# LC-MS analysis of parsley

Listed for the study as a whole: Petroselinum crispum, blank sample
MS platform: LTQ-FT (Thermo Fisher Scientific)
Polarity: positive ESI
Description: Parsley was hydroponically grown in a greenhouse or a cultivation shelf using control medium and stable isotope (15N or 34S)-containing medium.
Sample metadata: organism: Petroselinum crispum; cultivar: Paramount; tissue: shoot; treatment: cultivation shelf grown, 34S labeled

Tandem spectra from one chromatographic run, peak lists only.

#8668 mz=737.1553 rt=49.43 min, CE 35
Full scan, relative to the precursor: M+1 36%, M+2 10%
    [271.0471:999]
    [272.0948:783]
    [273.1284:111]
    [434.2213:45]
    [490.1485:76]
    [519.2239:294]
    [520.1835:709]
    [521.1177:166]
    [652.1432:181]
    [653.1280:60]
    [720.1243:52]

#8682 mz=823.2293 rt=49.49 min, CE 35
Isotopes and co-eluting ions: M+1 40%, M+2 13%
    [271.1010:652]
    [433.1818:83]
    [519.1683:999]
    [575.3065:69]

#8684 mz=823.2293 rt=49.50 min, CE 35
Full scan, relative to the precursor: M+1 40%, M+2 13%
    [271.0674:587]
    [433.1751:72]
    [519.1929:999]
    [520.1781:44]
    [575.2232:64]

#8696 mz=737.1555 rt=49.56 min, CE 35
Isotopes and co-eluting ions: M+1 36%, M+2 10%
    [271.0759:999]
    [519.1694:391]
    [605.1962:187]
    [651.1592:74]

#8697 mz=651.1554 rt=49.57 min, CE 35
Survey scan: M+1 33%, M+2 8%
    [271.0807:999]
    [433.0871:60]
    [475.2366:42]
    [519.1406:579]
    [565.2150:54]

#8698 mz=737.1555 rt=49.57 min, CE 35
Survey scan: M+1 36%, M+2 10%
    [271.1351:999]
    [272.0986:83]
    [489.1216:41]
    [519.1904:428]
    [520.2443:58]
    [605.1771:197]
    [651.1474:91]

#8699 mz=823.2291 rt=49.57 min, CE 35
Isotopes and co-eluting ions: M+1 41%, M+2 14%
    [271.1395:664]
    [433.1169:80]
    [519.1475:999]
    [575.3393:69]

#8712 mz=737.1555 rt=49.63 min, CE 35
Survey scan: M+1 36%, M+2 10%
    [271.1069:999]
    [519.1816:330]
    [605.1538:473]
    [651.1734:68]

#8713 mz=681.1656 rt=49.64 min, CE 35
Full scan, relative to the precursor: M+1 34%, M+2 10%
    [286.1788:101]
    [301.1367:999]
    [463.2187:47]
    [549.1374:512]
    [595.2062:57]
    [648.2940:45]

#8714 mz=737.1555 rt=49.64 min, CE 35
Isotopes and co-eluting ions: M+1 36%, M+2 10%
    [271.0791:999]
    [272.0701:137]
    [519.1519:332]
    [520.2551:67]
    [605.1824:477]
    [606.1746:120]
    [651.1207:80]

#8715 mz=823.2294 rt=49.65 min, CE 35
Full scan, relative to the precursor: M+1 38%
    [271.0802:719]
    [433.1757:88]
    [519.1262:999]
    [575.2368:79]

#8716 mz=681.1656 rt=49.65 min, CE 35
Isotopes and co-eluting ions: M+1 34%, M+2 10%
    [286.1164:97]
    [301.1313:999]
    [302.1166:154]
    [463.1246:42]
    [549.1347:487]
    [550.2538:119]
    [595.0799:62]
